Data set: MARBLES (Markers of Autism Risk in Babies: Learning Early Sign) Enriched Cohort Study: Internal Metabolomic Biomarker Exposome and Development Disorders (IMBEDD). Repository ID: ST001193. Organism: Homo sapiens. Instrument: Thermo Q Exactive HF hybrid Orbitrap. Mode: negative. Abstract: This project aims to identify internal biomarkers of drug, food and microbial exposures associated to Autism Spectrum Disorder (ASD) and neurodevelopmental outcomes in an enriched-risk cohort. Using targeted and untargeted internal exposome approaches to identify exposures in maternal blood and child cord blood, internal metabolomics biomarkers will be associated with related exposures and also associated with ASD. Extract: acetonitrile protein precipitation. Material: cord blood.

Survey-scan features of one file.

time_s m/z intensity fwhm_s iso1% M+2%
240 377.227 2.6e4 3 - -
240 208.372 2.2e4 2 - -
240 117.232 2.4e5 3 - -
240 560.478 2.3e5 3 23 -
240 315.210 9.6e4 4 - -
240 117.169 7.8e4 2 - -
240 1061.682 6.1e4 4 - -
240 117.191 1.9e5 2 - -
240 101.061 6.0e4 5 - -
240 207.051 4.9e4 3 - -
240 584.478 4.8e4 3 - -
240 330.274 4.7e4 4 - -
240 110.537 3.9e4 2 - -
240 214.094 3.9e4 2 - -
240 207.014 3.7e4 6 - -
241 117.212 5.9e5 2 - -
241 616.364 5.9e4 8 - -
241 326.132 2.3e4 5 - -
241 376.225 2.9e5 5 - -
241 117.235 1.4e5 3 - -
241 117.192 1.1e5 1 - -
241 800.585 9.2e4 3 - -
241 117.213 4.5e5 2 - -
241 883.539 2.6e5 3 47 19
241 117.233 1.8e5 2 - -
241 115.077 1.2e5 22 - -
241 833.522 7.9e4 4 30 -
241 370.297 7.7e4 5 - -
241 119.046 4.5e4 2 - -
241 1274.330 4.0e4 5 - -
241 279.145 4.6e5 2 - -
241 468.838 8.8e4 6 - -
241 171.139 7.7e4 2 - -
241 864.581 5.6e4 4 - -
241 282.243 5.2e4 3 - -
241 377.218 4.9e4 4 - -
241 878.596 2.4e4 10 - -
241 170.133 2.2e4 3 - -
242 117.189 1.4e5 1 - -
242 609.324 4.4e4 2 - -
242 801.588 4.0e4 4 - -
242 167.056 3.4e4 4 - -
242 117.231 2.0e5 1 - -
242 117.190 1.8e5 1 - -
242 157.087 8.3e4 15 - -
242 159.103 4.5e4 2 - -
242 299.081 4.1e4 4 - -
242 129.092 4.3e4 2 - -
242 865.585 3.4e4 2 - -
242 114.056 3.0e4 2 - -
242 151.061 5.4e4 10 - -
242 745.553 4.3e4 2 - -
243 117.237 4.9e4 1 - -
243 852.579 4.2e4 3 - -
243 868.612 4.0e4 8 - -
243 244.983 3.3e4 7 - -
243 185.013 2.5e4 2 - -
243 812.585 2.4e4 2 - -
243 117.235 4.6e4 3 - -
243 177.041 3.6e4 1 - -
243 154.966 2.6e4 10 - -
243 117.212 3.2e5 3 - -
243 117.214 1.6e5 3 - -
243 117.192 9.5e4 2 - -
243 371.121 6.7e4 5 - -
243 117.233 1.1e5 2 - -
243 117.234 7.1e4 2 - -
243 357.105 5.2e4 3 - -
243 773.586 2.3e4 2 - -
244 122.976 3.5e4 3 - -
244 312.823 2.9e4 2 - -
244 92.007 2.8e4 2 - -
244 418.326 2.4e4 3 - -
244 187.098 2.3e4 2 - -
244 96.960 5.4e4 7 - -
244 506.326 3.5e4 5 - -
244 141.990 3.5e4 2 - -
244 617.368 2.9e4 3 - -
244 565.335 2.8e4 2 - -
244 636.321 2.3e4 9 - -
245 117.209 1.7e5 3 - -
245 375.255 3.6e5 4 23 -
245 117.206 6.0e4 3 - -
245 117.220 4.7e4 1 - -
245 117.218 3.6e4 1 - -
245 150.002 3.2e4 3 - -
245 172.106 3.0e4 2 - -
245 1036.670 2.9e4 2 - -
245 747.569 2.5e4 8 - -
245 209.067 2.4e4 2 - -
245 128.005 2.3e4 4 - -
245 566.098 2.3e4 6 - -
245 117.213 1.2e5 1 - -
245 151.040 3.7e4 1 - -
245 426.241 2.7e4 2 - -
245 397.237 2.5e4 3 - -
245 117.210 2.8e5 4 - -
245 117.231 1.3e5 2 - -
245 117.229 5.5e4 2 - -
245 745.553 3.9e4 2 32 -
245 529.269 2.7e4 2 - -
246 339.233 1.6e5 4 - -
246 859.539 5.3e4 4 58 -
246 117.221 5.2e4 1 - -
246 217.108 3.3e4 3 - -
246 313.239 2.0e5 5 - -
246 117.234 1.0e5 2 - -
246 425.237 8.2e4 5 - -
246 609.512 6.5e4 4 50 -
246 776.549 3.9e4 2 - -
246 117.171 3.9e4 3 - -
246 205.160 3.0e4 5 - -
246 227.087 2.9e4 3 - -
246 239.086 2.8e4 4 - -
246 179.056 2.5e4 3 - -
246 117.206 8.1e4 2 - -
246 634.336 5.4e4 6 - -
246 231.082 3.4e4 2 - -
246 119.046 2.8e4 2 - -
246 363.221 2.4e4 2 - -
246 340.237 4.3e4 4 - -
246 195.139 2.8e4 4 - -
246 140.955 2.4e4 9 - -
246 119.027 2.3e4 6 - -
246 405.287 2.3e4 6 - -
247 161.046 3.7e4 4 - -
247 167.039 2.9e4 3 - -
247 1274.306 2.3e4 2 - -
247 268.237 1.2e5 5 - -
247 805.584 6.9e4 9 - -
247 468.830 4.0e4 2 - -
247 314.242 3.9e4 4 - -
247 117.252 2.8e4 2 - -
247 181.072 2.6e4 4 - -
247 172.998 2.6e4 3 - -
247 817.583 3.9e4 4 - -
247 199.134 2.9e4 2 - -
247 405.223 2.7e4 2 - -
247 118.041 2.3e4 2 - -
247 119.046 2.8e4 2 - -
248 213.071 4.0e4 11 - -
248 273.207 2.8e4 2 - -
248 131.072 6.4e4 11 - -
248 556.319 4.2e4 4 - -
248 157.006 4.0e4 7 - -
248 869.615 3.1e4 3 - -
248 142.020 2.7e4 9 - -
248 856.610 3.4e4 3 - -
248 853.584 2.8e4 1 - -
249 117.211 3.2e5 2 - -
249 225.062 2.5e4 2 - -
249 401.237 1.7e5 4 17 -
249 117.232 1.4e5 3 - -
249 307.256 1.1e5 4 - -
249 185.119 2.5e4 4 - -
249 373.237 4.1e4 2 - -
249 119.046 3.5e4 1 - -
249 543.339 3.0e4 2 - -
249 218.964 3.0e4 6 - -
249 155.037 2.8e4 25 - -
249 117.168 7.1e4 3 - -
249 121.039 3.9e4 10 - -
249 269.249 3.3e4 1 - -
249 1274.325 3.0e4 2 - -
250 695.315 3.3e4 3 - -
250 365.247 5.8e5 6 - -
250 117.209 3.0e5 2 - -
250 635.528 2.0e5 4 36 -
250 95.548 1.3e5 4 - -
250 117.188 1.1e5 5 - -
250 681.300 9.2e4 4 45 -
250 164.012 8.7e4 11 - -
250 376.417 7.8e4 5 - -
250 842.596 5.9e4 1 62 -
250 390.437 5.3e4 4 - -
250 738.511 4.6e4 2 - -
250 831.598 3.7e4 3 - -
250 93.946 3.5e4 2 - -
251 376.143 7.7e4 6 - -
251 117.232 2.3e5 1 - -
251 362.006 1.0e5 4 - -
251 117.168 8.6e4 4 - -
251 390.151 4.8e4 4 - -
251 404.109 4.5e4 2 - -
251 119.046 4.5e4 2 - -
251 95.677 3.8e4 2 - -
251 90.621 2.6e4 2 - -
251 388.237 2.4e4 3 - -
251 117.207 2.8e5 1 - -
251 117.229 1.9e5 1 - -
251 117.187 1.5e5 1 - -
251 117.205 1.3e5 2 - -
251 117.205 9.9e4 3 - -
251 419.302 8.9e4 4 - -
251 468.827 8.0e4 1 - -
251 117.199 6.8e4 1 - -
251 117.056 6.6e4 1 - -
251 117.185 5.6e4 2 - -
251 349.422 3.4e4 3 - -
251 90.502 2.9e4 2 - -
